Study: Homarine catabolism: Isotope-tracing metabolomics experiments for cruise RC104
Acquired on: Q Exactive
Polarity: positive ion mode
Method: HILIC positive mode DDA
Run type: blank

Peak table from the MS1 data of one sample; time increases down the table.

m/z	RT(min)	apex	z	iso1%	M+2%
128.0705	7.88	1.2e4	-	-	-
119.0833	7.88	1.1e4	-	-	-
111.0668	7.88	8.2e3	-	-	-
96.0561	7.88	8.2e3	-	-	-
179.0637	7.88	7.4e3	-	-	-
108.0685	7.88	7.2e3	-	-	-
187.1263	7.88	7.1e3	-	-	-
77.0392	7.88	6.5e3	-	-	-
206.1022	7.88	6.1e3	-	-	-
225.1960	7.88	4.9e3	-	-	-
160.0228	7.88	4.9e3	-	-	-
342.1908	7.91	1.1e4	-	-	-
63.0641	7.91	6.9e3	-	-	-
237.1960	7.91	6.6e3	-	-	-
240.8841	7.91	6.5e3	-	-	-
352.2591	7.91	6.3e3	-	-	-
155.1178	7.91	4.8e3	-	-	-
204.1230	7.93	2.0e4	-	-	-
222.0872	7.93	1.2e4	-	-	-
176.1393	7.93	1.1e4	-	-	-
93.0344	7.93	5.3e3	-	-	-
247.1651	7.93	5.0e3	-	-	-
107.0858	7.93	5.0e3	-	-	-
163.0753	7.96	6.0e3	-	-	-
202.2164	7.96	5.0e3	-	-	-
188.0916	7.96	4.7e3	-	-	-
90.0667	7.98	2.2e4	-	-	-
171.0278	7.98	2.1e4	-	-	-
186.1852	7.98	1.0e4	-	-	-
140.1069	7.98	7.0e3	-	-	-
129.1387	7.98	6.8e3	-	-	-
334.0893	7.98	6.8e3	-	-	-
223.0364	7.98	6.5e3	-	-	-
134.0691	7.98	5.8e3	-	-	-
226.2105	7.98	5.5e3	-	-	-
188.1281	7.98	5.4e3	-	-	-
367.3315	7.98	4.8e3	-	-	-
176.0658	8.01	6.2e3	-	-	-
129.9569	8.01	5.1e3	-	-	-
239.1420	8.01	5.0e3	-	-	-
72.0450	8.01	4.8e3	-	-	-
205.0084	8.03	8.7e3	-	-	-
210.0583	8.03	5.9e3	-	-	-
166.1074	8.05	2.7e4	-	-	-
84.0449	8.05	9.3e3	-	-	-
211.9695	8.05	8.3e3	-	-	-
140.0818	8.05	7.8e3	-	-	-
182.1652	8.05	7.4e3	-	-	-
259.1691	8.05	5.8e3	-	-	-
325.0380	8.08	7.4e3	-	-	-
156.0509	8.08	7.2e3	-	-	-
170.9698	8.08	6.8e3	-	-	-
251.2229	8.08	5.7e3	-	-	-
122.0714	8.08	5.0e3	-	-	-
250.0508	8.10	2.7e4	-	-	-
128.0707	8.10	2.6e4	-	-	-
279.9778	8.10	9.0e3	-	-	-
101.0794	8.10	6.9e3	-	-	-
151.0865	8.10	6.3e3	-	-	-
98.0604	8.10	4.7e3	-	-	-
198.0761	8.13	3.2e4	-	-	-
191.1389	8.13	1.9e4	-	-	-
343.9687	8.13	7.5e3	-	-	-
217.1545	8.13	7.2e3	-	-	-
314.1457	8.13	5.7e3	-	-	-
195.9957	8.15	3.1e4	-	-	-
195.1210	8.15	9.0e3	-	-	-
131.1624	8.15	6.3e3	-	-	-
187.1263	8.15	5.8e3	-	-	-
100.0509	8.15	5.5e3	-	-	-
161.1283	8.15	5.5e3	-	-	-
278.2024	8.15	5.4e3	-	-	-
294.0006	8.15	5.0e3	-	-	-
275.0909	8.15	4.9e3	-	-	-
184.1808	8.17	1.5e4	-	-	-
148.0966	8.17	1.4e4	-	-	-
249.0156	8.17	1.2e4	-	-	-
269.0878	8.17	9.1e3	-	-	-
175.1077	8.17	9.1e3	-	-	-
385.1011	8.17	6.7e3	-	-	-
129.0659	8.17	6.4e3	-	-	-
233.0382	8.17	6.1e3	-	-	-
174.0137	8.20	2.7e4	-	-	-
137.0458	8.20	2.2e4	-	-	-
258.9912	8.20	2.0e4	-	-	-
214.0062	8.20	6.9e3	-	-	-
280.9730	8.20	6.7e3	-	-	-
168.1230	8.20	6.5e3	-	-	-
188.0917	8.20	6.0e3	-	-	-
242.1578	8.20	5.6e3	-	-	-
80.9484	8.22	7.5e3	-	-	-
291.0761	8.22	5.9e3	-	-	-
128.0819	8.22	5.8e3	-	-	-
209.0519	8.22	4.9e3	-	-	-
146.0811	8.25	3.0e4	-	-	-
111.0443	8.25	1.7e4	-	-	-
144.0655	8.25	5.2e3	-	-	-
296.0455	8.25	4.8e3	-	-	-
245.1494	8.27	7.4e3	-	-	-
170.1175	8.27	5.5e3	-	-	-
